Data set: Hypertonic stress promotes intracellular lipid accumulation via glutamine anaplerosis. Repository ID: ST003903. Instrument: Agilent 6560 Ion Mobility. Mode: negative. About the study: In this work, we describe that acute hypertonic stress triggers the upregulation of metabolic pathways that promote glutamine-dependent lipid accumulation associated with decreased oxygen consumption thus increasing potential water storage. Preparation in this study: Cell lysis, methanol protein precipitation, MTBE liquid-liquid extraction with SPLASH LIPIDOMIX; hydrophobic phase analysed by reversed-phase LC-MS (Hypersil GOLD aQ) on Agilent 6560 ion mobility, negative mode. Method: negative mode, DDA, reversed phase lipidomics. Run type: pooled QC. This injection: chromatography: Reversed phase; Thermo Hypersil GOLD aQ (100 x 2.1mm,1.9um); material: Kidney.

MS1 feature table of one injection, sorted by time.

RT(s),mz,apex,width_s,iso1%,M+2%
1241,461.0177,4.0e3,21,-,-
1241,687.0314,3.7e3,11,-,-
1242,359.0038,4.6e3,38,-,-
1242,557.0266,4.4e3,38,-,-
1242,771.0457,3.7e3,118,-,-
1243,339.0069,6.1e3,149,-,-
1243,515.0215,5.1e3,100,-,-
1243,331.0045,4.5e3,28,-,-
1243,445.0180,4.1e3,13,-,-
1243,317.0022,4.0e3,27,-,-
1243,539.0255,3.9e3,71,-,-
1243,633.0343,3.8e3,19,-,-
1243,541.0243,3.8e3,23,-,-
1243,753.0410,3.7e3,28,-,-
1243,329.0034,3.7e3,58,-,-
1243,635.0286,3.6e3,10,-,-
1243,637.0340,3.6e3,43,-,-
1243,285.2066,3.4e3,58,-,-
1244,269.0013,4.5e3,35,-,-
1244,313.0054,4.5e3,37,-,-
1244,449.0142,4.2e3,37,-,-
1244,629.0285,4.2e3,6,-,-
1244,353.0105,4.1e3,23,-,-
1244,345.0070,4.0e3,73,-,-
1244,381.0062,3.8e3,19,-,-
1245,513.0165,4.0e3,7,-,-
1245,747.0370,3.7e3,9,-,-
1245,267.0004,3.5e3,12,-,-
1245,863.0555,3.5e3,39,-,-
1246,643.0342,4.4e3,29,-,-
1246,659.0348,4.2e3,59,-,-
1246,697.0411,3.9e3,62,-,-
1247,551.0233,4.6e3,24,-,-
1247,559.0259,4.3e3,88,-,-
1247,397.0112,4.1e3,10,-,-
1247,577.0264,4.1e3,73,-,-
1247,535.0176,3.9e3,33,-,-
1247,425.0130,3.8e3,30,-,-
1247,180.9901,3.7e3,135,-,-
1247,571.0294,3.5e3,30,-,-
1247,753.0522,3.5e3,20,-,-
1247,895.0555,3.3e3,134,-,-
1248,391.0051,5.7e3,146,-,-
1248,625.0343,4.4e3,87,-,-
1248,435.0145,4.2e3,36,-,-
1248,477.0217,4.0e3,21,-,-
1248,563.0221,3.9e3,9,-,-
1248,645.0331,3.8e3,50,-,-
1248,431.0112,3.7e3,8,-,-
1248,815.0490,3.6e3,106,-,-
1248,186.9994,3.5e3,87,-,-
1248,597.0343,3.4e3,10,-,-
1248,819.0539,3.4e3,6,-,-
1249,415.0132,4.9e3,17,-,-
1249,529.0263,4.3e3,5,-,-
1249,513.0216,4.1e3,25,-,-
1249,298.9962,4.1e3,8,-,-
1249,397.0155,3.7e3,25,-,-
1249,581.0298,3.5e3,25,-,-
1250,755.0427,4.4e3,248,-,-
1250,905.0553,4.0e3,91,-,-
1250,481.0134,3.9e3,11,-,-
1250,419.0163,3.8e3,15,-,-
1250,535.0258,3.8e3,18,-,-
1250,245.0024,3.6e3,12,-,-
1250,895.0507,3.4e3,32,-,-
1251,837.0504,4.3e3,53,-,-
1251,769.0461,4.1e3,93,-,-
1251,347.0013,3.8e3,9,-,-
1251,609.0264,3.7e3,9,-,-
1251,218.9889,3.6e3,15,-,-
1251,663.0379,3.6e3,22,-,-
1251,701.0385,3.5e3,15,-,-
1251,427.0119,3.5e3,6,-,-
1251,343.0039,3.4e3,18,-,-
1252,387.0166,4.9e3,15,-,-
1252,417.0102,4.5e3,16,-,-
1252,431.0080,4.2e3,6,-,-
1252,453.0144,4.1e3,25,-,-
1252,651.0383,3.7e3,13,-,-
1252,499.0230,3.6e3,21,-,-
1253,451.0142,4.7e3,17,-,-
1253,375.0053,4.2e3,35,-,-
1253,801.0455,4.0e3,60,-,-
1253,525.0269,4.0e3,9,-,-
1253,527.0216,3.6e3,17,-,-
1253,717.0353,3.5e3,13,-,-
1253,411.0162,3.5e3,19,-,-
1254,192.9904,4.3e3,285,-,-
1254,401.0105,3.9e3,5,-,-
1254,523.0224,3.7e3,47,-,-
1255,479.0211,4.5e3,40,-,-
1257,483.0158,4.3e3,13,-,-
1257,585.0280,3.9e3,33,-,-
1257,817.0397,3.6e3,9,-,-
1257,563.0278,3.4e3,16,-,-
1258,305.0015,4.5e3,5,-,-
1258,301.0077,4.3e3,12,-,-
1258,609.0328,4.0e3,24,-,-
1258,597.0254,4.0e3,24,-,-
